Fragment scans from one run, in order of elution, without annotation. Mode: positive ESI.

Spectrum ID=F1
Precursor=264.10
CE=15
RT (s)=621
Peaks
81.082; 472
84.057; 790
91.070; 999
92.075; 428
99.093; 450
103.050; 472
105.083; 340
107.062; 417
132.080; 647
153.094; 439
174.087; 362
185.076; 417
189.105; 571
190.990; 428
198.083; 340
244.896; 384
246.099; 344
246.105; 863

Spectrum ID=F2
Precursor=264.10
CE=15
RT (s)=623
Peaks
84.095; 463
85.079; 762
91.066; 381
96.056; 443
105.086; 556
107.061; 587
109.114; 669
114.067; 484
132.077; 463
144.080; 371
186.087; 999
189.016; 453
223.112; 546
223.158; 690
227.068; 484
235.117; 463
244.083; 391
259.002; 381

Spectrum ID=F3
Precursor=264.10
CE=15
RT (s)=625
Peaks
68.062; 598
81.084; 448
83.062; 460
87.047; 850
96.056; 649
127.124; 557
132.081; 526
133.084; 557
133.114; 510
149.115; 587
156.079; 495
184.896; 510
187.883; 541
197.978; 462
198.061; 557
210.085; 999
228.097; 510
247.117; 464

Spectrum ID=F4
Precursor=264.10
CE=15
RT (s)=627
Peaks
55.029; 444
82.994; 418
84.058; 469
110.988; 419
130.039; 506
131.986; 518
151.101; 431
163.164; 543
174.919; 530
207.028; 431
210.085; 641
211.090; 999
213.063; 518
228.099; 690
244.086; 419
246.104; 912
247.251; 407
261.915; 456

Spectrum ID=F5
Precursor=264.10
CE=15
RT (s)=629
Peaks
82.958; 564
83.102; 500
91.073; 854
108.103; 709
114.079; 628
122.076; 516
137.121; 564
139.819; 741
144.078; 709
147.102; 628
155.158; 483
174.088; 806
179.034; 500
192.919; 999
203.125; 758
219.206; 596
223.086; 596
245.120; 500

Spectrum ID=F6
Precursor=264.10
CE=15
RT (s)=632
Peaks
102.983; 239
103.033; 283
109.083; 500
114.067; 508
116.998; 241
119.100; 999
121.041; 241
129.087; 350
134.084; 341
151.061; 250
152.160; 266
159.007; 216
176.921; 275
185.011; 283
198.006; 233
205.099; 366
232.182; 208
246.104; 533

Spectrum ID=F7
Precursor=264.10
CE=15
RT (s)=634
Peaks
56.978; 394
87.987; 257
96.060; 712
129.086; 297
138.070; 257
144.077; 277
144.083; 307
146.106; 257
152.057; 277
156.078; 415
161.077; 692
162.067; 999
178.875; 574
182.889; 307
206.203; 326
228.097; 860
245.941; 247
246.103; 702

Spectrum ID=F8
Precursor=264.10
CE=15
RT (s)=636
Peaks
81.084; 541
97.103; 448
101.975; 485
129.086; 745
132.078; 859
133.019; 467
135.055; 598
142.063; 747
150.110; 523
163.824; 485
165.082; 523
169.062; 616
175.162; 579
192.075; 635
231.131; 541
244.999; 504
246.100; 999
246.108; 507

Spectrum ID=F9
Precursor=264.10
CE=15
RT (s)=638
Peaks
69.958; 967
72.056; 888
79.067; 999
95.099; 443
125.017; 809
127.895; 460
128.999; 441
144.078; 682
150.065; 745
155.984; 523
174.004; 587
181.095; 444
184.893; 444
185.085; 523
186.950; 555
206.958; 840
225.041; 602
235.115; 714

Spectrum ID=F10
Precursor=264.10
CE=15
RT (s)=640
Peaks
79.066; 537
81.084; 612
84.056; 999
98.074; 350
109.067; 412
132.074; 648
133.988; 355
135.114; 337
138.069; 462
141.086; 387
146.091; 375
155.989; 549
170.991; 350
184.897; 612
189.020; 425
193.001; 662
197.142; 362
214.934; 512

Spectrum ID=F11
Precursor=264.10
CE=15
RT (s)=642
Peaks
72.057; 643
81.083; 809
98.109; 738
109.115; 643
110.076; 833
124.049; 857
134.108; 976
136.091; 690
143.098; 595
144.074; 999
163.005; 857
171.129; 904
173.037; 619
181.106; 643
210.086; 809
228.093; 785
239.106; 667
259.087; 619

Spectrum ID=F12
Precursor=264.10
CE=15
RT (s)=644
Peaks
58.078; 653
67.068; 315
71.098; 428
80.078; 855
81.083; 999
83.061; 371
91.069; 698
109.116; 338
110.074; 562
138.069; 338
164.082; 608
166.895; 335
186.117; 608
189.113; 405
210.086; 405
215.093; 349
216.087; 326
228.018; 338

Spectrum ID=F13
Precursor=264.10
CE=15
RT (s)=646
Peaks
69.082; 525
72.057; 610
92.072; 999
96.058; 576
99.054; 491
127.063; 651
130.092; 491
135.095; 813
144.078; 576
145.077; 593
183.863; 508
186.084; 508
210.095; 542
211.090; 847
227.100; 491
243.132; 931
246.101; 813
249.264; 610

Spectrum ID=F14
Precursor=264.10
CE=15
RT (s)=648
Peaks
67.948; 384
72.054; 371
101.036; 371
129.085; 384
130.011; 397
132.079; 602
144.078; 999
146.073; 551
160.112; 346
164.982; 781
192.118; 397
195.129; 371
221.073; 435
228.094; 500
231.903; 384
236.062; 397
246.108; 563
248.122; 346

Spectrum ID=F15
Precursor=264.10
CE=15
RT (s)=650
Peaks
83.073; 999
110.075; 796
114.060; 420
116.998; 565
148.987; 637
154.981; 405
156.196; 492
161.977; 405
166.063; 492
167.093; 449
202.913; 449
203.013; 376
210.083; 840
220.915; 449
228.095; 709
240.992; 579
246.105; 550
246.204; 405

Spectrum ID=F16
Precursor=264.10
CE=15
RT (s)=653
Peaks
84.973; 843
96.058; 999
127.006; 557
131.088; 615
132.058; 746
132.971; 960
136.055; 498
138.064; 577
148.133; 557
149.035; 538
156.077; 807
161.107; 615
162.980; 727
167.094; 500
174.147; 826
207.087; 826
230.100; 538
246.102; 500

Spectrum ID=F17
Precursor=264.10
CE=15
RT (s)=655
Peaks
69.047; 432
80.062; 456
91.071; 814
95.099; 654
97.043; 826
110.073; 419
114.068; 999
132.080; 703
138.894; 395
149.145; 321
156.076; 863
167.098; 381
218.863; 370
219.887; 333
225.036; 456
228.094; 801
244.022; 345
246.106; 825

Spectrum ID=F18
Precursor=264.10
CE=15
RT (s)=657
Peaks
55.030; 464
95.097; 981
109.042; 660
129.085; 999
132.080; 518
144.077; 571
148.041; 696
156.903; 624
161.059; 678
162.005; 464
172.123; 535
192.061; 803
204.072; 446
210.085; 606
210.095; 439
219.087; 446
245.111; 553
246.893; 553

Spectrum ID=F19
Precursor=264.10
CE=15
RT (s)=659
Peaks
81.084; 461
84.095; 492
98.987; 538
129.084; 430
132.057; 476
133.059; 999
137.083; 476
137.146; 784
156.078; 692
175.122; 538
176.063; 645
177.000; 569
177.101; 707
185.145; 446
189.020; 830
210.003; 599
224.149; 569
238.999; 492

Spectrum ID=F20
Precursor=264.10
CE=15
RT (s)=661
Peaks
85.041; 999
96.101; 410
121.980; 302
130.989; 362
135.058; 398
138.066; 434
146.989; 302
147.010; 338
172.031; 350
174.066; 567
186.085; 362
193.115; 386
204.096; 543
209.103; 434
216.092; 615
224.994; 326
238.027; 314
249.100; 422

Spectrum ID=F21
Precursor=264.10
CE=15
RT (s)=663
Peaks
71.060; 613
83.050; 589
91.066; 448
95.098; 435
101.038; 640
114.067; 801
121.117; 628
139.074; 461
149.056; 602
152.000; 410
159.007; 409
207.082; 448
219.886; 423
226.992; 371
246.108; 551
247.104; 423
248.941; 999
253.028; 371

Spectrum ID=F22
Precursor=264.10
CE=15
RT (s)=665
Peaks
58.078; 402
81.047; 999
85.044; 401
98.986; 486
133.021; 458
139.139; 375
139.896; 402
171.008; 389
188.075; 416
204.072; 375
206.171; 416
225.034; 375
228.093; 416
230.027; 749
246.106; 541
247.243; 888
247.960; 389
258.985; 597

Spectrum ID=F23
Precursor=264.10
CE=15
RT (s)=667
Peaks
83.024; 999
108.058; 424
116.999; 780
120.098; 397
121.080; 479
122.075; 561
137.038; 438
138.066; 408
182.881; 424
187.091; 766
192.078; 739
200.944; 575
210.082; 410
216.092; 452
223.140; 698
238.922; 465
241.061; 383
246.104; 835

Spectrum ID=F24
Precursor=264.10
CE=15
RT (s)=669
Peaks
72.950; 563
81.083; 589
84.094; 423
102.067; 384
126.067; 408
129.084; 512
130.088; 384
132.078; 423
174.882; 410
176.980; 692
180.076; 999
185.102; 448
189.014; 435
190.978; 410
223.038; 768
228.095; 525
246.103; 487
248.110; 487

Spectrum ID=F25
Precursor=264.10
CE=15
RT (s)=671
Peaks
68.957; 383
82.078; 483
90.993; 516
92.912; 649
96.060; 516
114.066; 932
129.086; 682
144.075; 699
153.083; 397
156.080; 999
174.911; 383
179.153; 500
187.091; 516
203.040; 566
210.087; 400
219.128; 816
250.147; 416
251.115; 583

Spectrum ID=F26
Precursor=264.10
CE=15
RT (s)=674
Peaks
71.063; 412
81.082; 588
85.043; 732
108.057; 608
109.113; 392
110.073; 412
128.965; 361
129.085; 423
132.081; 361
136.090; 464
137.143; 464
144.079; 886
160.107; 464
174.071; 340
210.080; 464
216.085; 495
226.081; 392
228.095; 999

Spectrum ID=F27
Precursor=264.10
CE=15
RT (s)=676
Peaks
58.041; 385
95.100; 999
97.041; 433
97.065; 457
102.068; 493
107.098; 385
110.072; 457
122.118; 349
132.078; 674
135.056; 518
144.078; 469
176.128; 554
179.141; 590
183.054; 890
183.115; 518
195.091; 457
214.082; 638
241.123; 950

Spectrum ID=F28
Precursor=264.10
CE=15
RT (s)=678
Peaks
67.067; 390
72.057; 257
91.070; 405
114.067; 274
127.072; 265
132.079; 999
133.084; 348
135.885; 348
144.080; 299
156.077; 448
158.993; 249
166.063; 356
174.086; 556
175.162; 232
207.033; 249
216.091; 265
246.108; 589
257.185; 340

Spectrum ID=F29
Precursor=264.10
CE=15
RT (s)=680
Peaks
56.061; 451
66.925; 318
70.954; 420
71.060; 299
95.098; 458
108.058; 300
109.116; 683
115.050; 290
116.056; 318
121.115; 616
138.068; 336
145.114; 448
181.874; 299
225.084; 420
226.953; 364
233.032; 999
246.101; 345
261.008; 299

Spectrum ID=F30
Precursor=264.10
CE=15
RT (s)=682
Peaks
69.047; 651
72.058; 514
91.071; 804
95.099; 646
96.058; 426
109.114; 564
114.067; 465
114.071; 491
116.000; 500
123.090; 470
147.008; 441
168.077; 455
180.023; 455
188.079; 514
192.079; 999
210.084; 455
246.100; 602
247.138; 500

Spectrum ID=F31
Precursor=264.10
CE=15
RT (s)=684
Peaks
67.068; 523
73.059; 511
89.051; 418
95.099; 453
109.114; 999
113.061; 383
119.097; 372
132.078; 685
133.041; 347
144.080; 383
164.998; 639
167.068; 755
180.937; 372
191.126; 383
226.123; 360
228.094; 490
236.063; 395
249.194; 465

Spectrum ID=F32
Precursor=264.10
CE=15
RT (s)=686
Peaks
67.067; 881
79.065; 458
81.084; 411
91.070; 435
95.060; 447
95.099; 575
99.095; 387
102.982; 329
109.115; 588
115.070; 329
138.065; 353
149.077; 458
152.991; 505
176.949; 999
209.976; 505
210.085; 447
230.989; 400
246.109; 552

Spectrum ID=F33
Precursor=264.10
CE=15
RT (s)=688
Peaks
55.066; 999
72.056; 560
81.083; 590
99.056; 575
109.113; 560
111.130; 636
113.997; 787
114.068; 530
121.113; 515
123.016; 741
129.085; 666
134.056; 833
177.135; 939
201.872; 651
207.032; 636
245.122; 818
246.101; 813
250.109; 726

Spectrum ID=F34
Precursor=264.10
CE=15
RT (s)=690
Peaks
81.084; 876
96.058; 636
109.116; 999
110.072; 322
116.998; 344
123.096; 488
132.081; 377
134.042; 322
138.066; 455
138.984; 322
147.022; 344
151.088; 544
152.081; 389
167.038; 441
168.076; 333
169.056; 943
210.114; 366
222.137; 344

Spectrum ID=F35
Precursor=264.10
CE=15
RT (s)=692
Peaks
84.059; 797
94.078; 527
99.094; 540
103.052; 619
111.130; 552
119.099; 419
132.077; 999
133.046; 459
154.015; 459
156.078; 689
162.982; 621
164.158; 432
175.956; 824
195.141; 540
210.932; 459
228.094; 662
246.134; 567
247.109; 757

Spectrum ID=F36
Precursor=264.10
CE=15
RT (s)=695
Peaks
74.072; 193
97.078; 177
97.087; 193
98.997; 999
107.098; 436
115.051; 193
128.081; 173
129.086; 414
133.066; 171
134.994; 337
145.115; 160
152.085; 166
164.081; 171
168.881; 188
176.124; 232
210.085; 199
210.102; 182
212.947; 353

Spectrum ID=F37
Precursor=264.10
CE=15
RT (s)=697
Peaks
68.064; 56
91.071; 68
95.098; 66
98.997; 999
117.007; 61
137.033; 51
139.112; 56
148.880; 48
161.071; 48
174.086; 84
178.089; 48
195.040; 55
207.990; 55
208.087; 43
210.085; 84
225.130; 152
246.104; 127
249.188; 74

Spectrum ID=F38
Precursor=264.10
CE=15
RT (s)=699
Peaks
55.030; 833
98.996; 524
108.061; 516
109.090; 499
144.078; 649
150.137; 583
159.132; 500
160.132; 533
164.083; 500
164.883; 633
180.122; 999
189.015; 666
192.078; 649
203.097; 733
210.082; 549
212.054; 816
216.092; 599
246.105; 882

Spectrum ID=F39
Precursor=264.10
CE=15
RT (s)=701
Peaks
81.082; 296
86.074; 260
91.068; 240
109.115; 240
113.121; 247
115.978; 258
116.083; 240
132.077; 303
132.971; 275
138.066; 233
145.076; 246
149.027; 289
170.881; 374
180.076; 296
180.161; 254
189.172; 268
245.120; 275
246.106; 999

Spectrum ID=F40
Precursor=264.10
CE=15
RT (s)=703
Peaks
79.067; 468
83.096; 523
85.041; 484
93.081; 468
94.079; 515
108.056; 874
130.091; 749
140.125; 468
145.101; 468
193.198; 671
204.857; 734
205.154; 515
209.140; 999
233.095; 468
239.117; 515
247.313; 609
249.155; 531
250.265; 578

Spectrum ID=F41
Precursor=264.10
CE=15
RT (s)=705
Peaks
83.943; 414
91.067; 337
91.071; 746
94.078; 329
99.057; 341
103.069; 329
107.042; 317
114.067; 999
129.081; 517
131.091; 536
132.076; 379
150.148; 451
150.991; 475
166.066; 353
176.983; 366
184.951; 402
224.981; 341
229.091; 463

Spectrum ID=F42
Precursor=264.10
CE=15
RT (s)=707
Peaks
85.115; 513
91.070; 513
97.078; 396
98.998; 513
114.068; 999
127.051; 373
127.126; 338
132.077; 606
145.013; 583
175.999; 501
187.078; 373
206.992; 430
216.986; 513
223.087; 513
228.091; 548
248.142; 559
249.159; 361
250.165; 385

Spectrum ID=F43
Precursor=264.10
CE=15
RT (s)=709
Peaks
81.083; 390
91.070; 999
95.061; 488
107.100; 510
109.065; 358
109.113; 792
114.117; 347
118.980; 347
127.064; 619
133.109; 564
135.130; 369
146.070; 521
171.092; 423
186.197; 456
188.937; 423
238.161; 445
241.198; 955
247.166; 597

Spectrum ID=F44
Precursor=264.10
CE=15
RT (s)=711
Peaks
69.048; 542
69.082; 545
91.069; 702
94.078; 874
95.099; 731
97.041; 999
109.114; 516
110.074; 429
111.092; 674
114.066; 473
114.990; 501
140.997; 788
144.075; 459
171.988; 588
184.838; 473
197.146; 416
229.097; 631
247.253; 659

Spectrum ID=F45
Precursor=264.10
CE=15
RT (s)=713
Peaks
67.067; 562
71.014; 626
81.084; 707
121.115; 787
123.126; 835
141.082; 691
142.098; 530
144.079; 835
161.065; 674
175.093; 996
188.009; 626
192.989; 867
204.138; 642
210.086; 642
245.097; 578
246.106; 856
247.126; 999
250.180; 642

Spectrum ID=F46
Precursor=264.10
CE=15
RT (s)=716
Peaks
56.062; 672
67.067; 636
80.063; 816
91.070; 691
114.067; 999
138.067; 781
144.078; 926
147.092; 854
148.083; 836
153.033; 691
154.180; 999
167.987; 727
192.923; 691
193.134; 709
198.083; 709
209.978; 817
210.084; 908
227.113; 817

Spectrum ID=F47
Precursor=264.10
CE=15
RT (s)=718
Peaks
55.063; 673
93.083; 999
123.133; 652
132.057; 999
135.131; 782
136.086; 608
139.049; 586
146.997; 630
147.131; 586
148.974; 586
158.016; 717
161.114; 630
167.092; 803
173.104; 521
184.894; 890
216.102; 608
217.205; 608
224.103; 651

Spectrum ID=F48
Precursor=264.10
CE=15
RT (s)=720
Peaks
55.067; 650
57.059; 292
73.058; 500
81.083; 349
96.101; 622
108.056; 500
110.075; 415
114.105; 386
118.997; 650
123.129; 500
144.079; 349
158.120; 433
186.087; 434
192.049; 292
222.986; 292
228.093; 999
229.796; 452
246.105; 481

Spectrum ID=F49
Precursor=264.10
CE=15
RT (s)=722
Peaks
55.067; 404
69.086; 191
72.057; 252
83.063; 221
84.058; 999
98.080; 206
99.058; 297
109.117; 331
114.067; 359
118.975; 196
126.028; 198
132.080; 229
150.069; 206
177.994; 259
202.904; 267
219.113; 214
227.077; 198
247.252; 198

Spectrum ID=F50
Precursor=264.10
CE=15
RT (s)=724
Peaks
86.046; 412
124.134; 350
129.083; 400
132.078; 562
143.096; 300
149.051; 412
174.087; 362
177.084; 312
184.123; 475
185.093; 300
192.077; 999
197.769; 300
211.093; 287
228.097; 387
238.206; 300
241.116; 287
241.900; 425
245.170; 362

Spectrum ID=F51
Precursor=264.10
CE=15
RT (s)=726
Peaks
54.048; 221
57.045; 243
98.997; 328
121.113; 243
123.130; 392
131.015; 207
132.054; 391
133.039; 278
135.132; 381
162.112; 214
166.943; 207
168.067; 221
175.092; 208
190.160; 214
198.086; 485
216.086; 293
228.093; 999
237.111; 264

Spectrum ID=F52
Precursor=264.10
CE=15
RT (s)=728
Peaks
57.082; 486
61.940; 459
69.068; 459
69.081; 540
72.057; 594
81.082; 472
95.100; 878
128.085; 635
129.086; 594
144.078; 999
147.091; 689
155.044; 486
167.176; 486
181.108; 513
184.068; 486
192.162; 661
228.097; 472
244.083; 486

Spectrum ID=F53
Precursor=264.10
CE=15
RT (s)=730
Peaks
81.046; 558
81.082; 823
96.056; 558
110.074; 676
111.095; 676
114.068; 602
121.114; 911
138.068; 543
140.084; 602
145.042; 720
150.066; 588
151.115; 617
160.099; 940
167.091; 720
167.138; 911
175.067; 646
228.099; 999
246.108; 573

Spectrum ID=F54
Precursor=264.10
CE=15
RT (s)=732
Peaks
67.067; 394
81.085; 425
83.098; 290
95.098; 736
109.116; 327
110.073; 264
114.066; 218
121.113; 264
131.100; 218
135.134; 259
144.075; 259
148.121; 249
164.885; 239
166.136; 999
167.140; 482
208.143; 218
222.192; 311
223.198; 236

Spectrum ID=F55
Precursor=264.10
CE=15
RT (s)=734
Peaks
55.066; 75
67.067; 168
79.068; 75
81.084; 163
83.099; 168
85.078; 126
95.099; 999
96.058; 155
109.114; 304
110.072; 84
111.129; 142
123.130; 75
129.081; 75
135.130; 70
144.079; 86
166.134; 83
196.072; 83
246.102; 81

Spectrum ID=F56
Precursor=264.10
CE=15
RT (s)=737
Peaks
55.066; 106
57.084; 70
67.067; 534
69.082; 190
79.066; 63
81.083; 531
83.099; 346
85.115; 96
93.082; 95
95.098; 999
97.114; 394
107.098; 84
109.114; 793
111.131; 186
123.130; 348
137.147; 128
151.161; 67
247.250; 84

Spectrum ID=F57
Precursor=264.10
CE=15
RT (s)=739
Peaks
55.066; 95
67.067; 366
69.082; 143
81.083; 542
83.098; 154
93.083; 71
95.099; 999
97.114; 452
99.094; 65
107.098; 50
109.114; 620
111.130; 82
123.130; 231
137.145; 87
210.087; 46
247.251; 46
249.264; 52
250.187; 56

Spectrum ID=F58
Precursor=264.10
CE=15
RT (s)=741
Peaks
55.066; 89
67.067; 316
69.082; 130
81.083; 548
83.098; 127
93.083; 165
95.099; 999
97.114; 195
99.094; 83
107.099; 72
109.114; 540
111.131; 98
123.129; 157
124.135; 54
137.144; 79
137.148; 69
177.109; 58
193.206; 58

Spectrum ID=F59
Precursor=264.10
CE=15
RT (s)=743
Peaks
55.066; 94
67.067; 325
69.083; 183
81.084; 474
83.098; 177
93.083; 72
95.099; 999
96.103; 43
97.114; 270
109.114; 551
111.129; 117
114.068; 74
123.130; 152
129.086; 52
137.146; 46
151.162; 55
210.087; 49
246.102; 43

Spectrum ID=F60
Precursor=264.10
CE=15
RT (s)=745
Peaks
55.065; 202
67.067; 328
68.063; 96
69.083; 193
81.083; 848
83.097; 398
91.066; 159
95.099; 999
97.113; 236
109.115; 438
111.130; 87
123.130; 191
132.060; 114
132.078; 158
135.130; 243
144.079; 91
176.108; 116
216.086; 95

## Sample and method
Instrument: Waters SYNAPT G2-S
